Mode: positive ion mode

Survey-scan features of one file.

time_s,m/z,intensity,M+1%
865,591.574,3.0e0,-
866,101.070,2.4e1,-
866,408.354,1.1e1,-
866,100.961,7.8e0,-
866,466.431,1.1e1,-
866,113.515,7.3e0,-
866,531.393,7.0e0,-
866,111.684,6.1e0,-
867,526.536,5.1e0,-
867,520.499,6.1e0,-
867,109.022,5.1e0,-
868,142.990,1.8e1,-
868,658.508,8.1e0,-
868,482.370,5.1e0,-
868,746.554,6.1e0,-
868,127.967,4.1e0,-
869,156.995,1.3e1,-
869,271.102,1.2e1,-
869,426.837,3.0e0,-
869,311.262,1.6e1,-
870,630.597,5.1e0,-
870,114.022,8.1e0,-
871,100.015,2.3e1,-
871,483.266,8.1e0,-
871,223.994,3.7e1,-
871,142.996,1.9e1,-
872,448.248,1.6e1,-
872,149.023,1.2e1,-
872,496.472,7.2e0,-
872,187.989,6.1e0,-
873,284.920,3.0e1,-
873,163.990,1.0e1,-
873,128.951,6.1e0,-
873,195.986,5.1e0,-
873,114.076,4.1e0,-
873,156.988,9.6e0,-
873,293.887,6.1e0,-
874,145.959,2.6e1,-
874,101.967,8.1e0,-
875,113.017,3.7e1,-
875,141.956,1.8e1,-
875,113.518,5.1e0,-
875,188.978,7.1e0,-
876,313.908,1.8e1,-
876,541.197,1.4e1,-
876,504.464,7.1e0,-
876,223.984,3.5e1,-
876,241.890,2.7e1,-
876,466.266,1.8e1,-
876,102.130,1.2e1,-
876,101.007,1.1e1,-
877,634.616,8.6e0,-
877,592.593,8.1e0,-
877,186.984,3.8e1,-
877,286.908,1.8e1,-
877,109.517,6.1e0,-
877,359.235,3.0e0,-
878,284.914,2.9e1,-
878,282.914,1.1e1,-
878,631.605,4.1e0,-
878,114.017,9.1e0,-
879,654.335,2.7e1,-
879,115.965,2.1e1,-
879,101.506,9.3e0,-
879,574.536,5.1e0,-
879,666.637,3.0e0,-
880,110.020,3.2e1,-
880,536.522,8.5e0,-
880,539.521,4.1e0,-
880,158.970,1.9e1,-
880,314.271,7.1e0,-
880,112.773,5.1e0,-
881,539.190,3.0e1,-
881,165.995,2.0e1,-
881,125.972,1.0e1,-
881,518.462,9.8e0,-
881,562.531,8.1e0,-
881,163.989,7.1e0,-
881,399.313,6.1e0,-
881,141.962,4.1e1,-
881,654.349,2.1e1,-
881,522.507,1.1e1,-
881,313.922,1.0e1,-
881,100.960,1.0e1,-
881,632.642,9.1e0,-
881,819.240,5.4e0,-
882,142.995,1.8e1,-
882,636.315,9.9e0,-
882,582.602,9.4e0,-
882,105.955,6.0e0,-
882,721.381,4.1e0,-
883,506.460,1.3e1,-
883,282.903,9.3e0,-
883,548.510,9.1e0,-
883,125.970,9.1e0,-
883,533.504,9.1e0,-
883,113.515,6.1e0,-
883,480.455,1.8e1,-
883,112.086,5.1e0,-
884,538.528,1.1e1,-
884,422.406,7.1e0,-
884,313.278,2.7e1,-
884,588.549,7.1e0,-
884,240.884,5.1e0,-
885,117.963,1.0e1,-
885,659.279,8.1e0,-
885,247.883,8.1e0,-
885,138.978,1.1e1,-
885,282.911,8.1e0,-
885,564.564,7.1e0,-
885,109.525,5.1e0,-
886,223.994,4.1e1,-
886,482.466,1.2e1,-
886,541.206,1.7e1,-
886,639.138,1.3e1,-
886,534.494,1.3e1,-
886,634.625,9.3e0,-
887,554.567,1.1e1,-
887,640.094,5.1e0,-
887,115.964,2.1e1,-
887,592.587,1.4e1,-
887,530.465,8.1e0,-
887,166.993,3.0e0,-
888,145.959,3.1e1,-
888,142.996,2.0e1,-
888,113.966,2.0e1,-
888,161.975,8.1e0,-
888,609.605,6.1e0,-
888,542.578,5.1e0,-
889,165.991,2.1e1,-
889,512.501,1.4e1,-
889,182.194,1.1e1,-
889,588.535,1.1e1,-
889,564.552,1.4e1,-
889,146.977,8.1e0,-
890,927.249,1.1e1,-
890,574.532,9.5e0,-
890,531.400,1.0e1,-
891,534.506,1.3e1,-
891,512.539,1.0e1,-
891,428.428,3.0e0,-
891,100.959,1.2e1,-
891,468.453,1.1e1,-
891,544.477,6.1e0,-
891,155.001,5.3e0,-
892,138.975,1.7e1,-
892,510.498,1.1e1,-
892,580.575,1.0e1,-
892,624.665,9.1e0,-
892,467.268,5.8e0,-
893,141.959,3.8e1,-
893,447.259,3.4e1,-
893,245.882,3.0e1,-
893,282.283,2.0e1,-
893,313.912,1.7e1,-
893,505.261,2.1e1,-
893,156.994,1.8e1,-
893,102.132,1.3e1,-
893,549.527,1.2e1,-
893,621.609,8.1e0,-
893,137.968,7.1e0,-
894,494.471,1.6e1,-
894,526.550,1.6e1,-
894,109.519,7.1e0,-
895,619.441,7.1e0,-
896,241.890,3.8e1,-
896,114.017,2.2e1,-
896,146.982,1.2e1,-
896,113.523,1.2e1,-
897,144.984,3.7e1,-
897,117.965,2.1e1,-
897,282.911,1.9e1,-
897,927.214,1.4e1,-
897,546.505,1.2e1,-
897,518.480,1.1e1,-
897,111.863,8.3e0,-
897,113.969,3.5e1,-
897,447.251,2.4e1,-
897,580.591,1.8e1,-
897,137.965,1.5e1,-
898,484.482,1.2e1,-
898,536.516,2.2e1,-
898,154.971,2.0e1,-
898,163.994,1.2e1,-
898,588.576,1.0e1,-
899,548.509,1.8e1,-
899,183.968,1.7e1,-
899,616.597,1.1e1,-
899,508.486,1.6e1,-
899,111.474,1.0e1,-
899,111.784,8.1e0,-
899,690.664,6.3e0,-
900,300.895,6.1e0,-
900,465.256,1.9e1,-
900,185.987,1.8e1,-
900,578.583,1.6e1,-
900,715.185,1.4e1,-
901,100.958,1.7e1,-
901,608.611,1.6e1,-
901,520.497,1.5e1,-
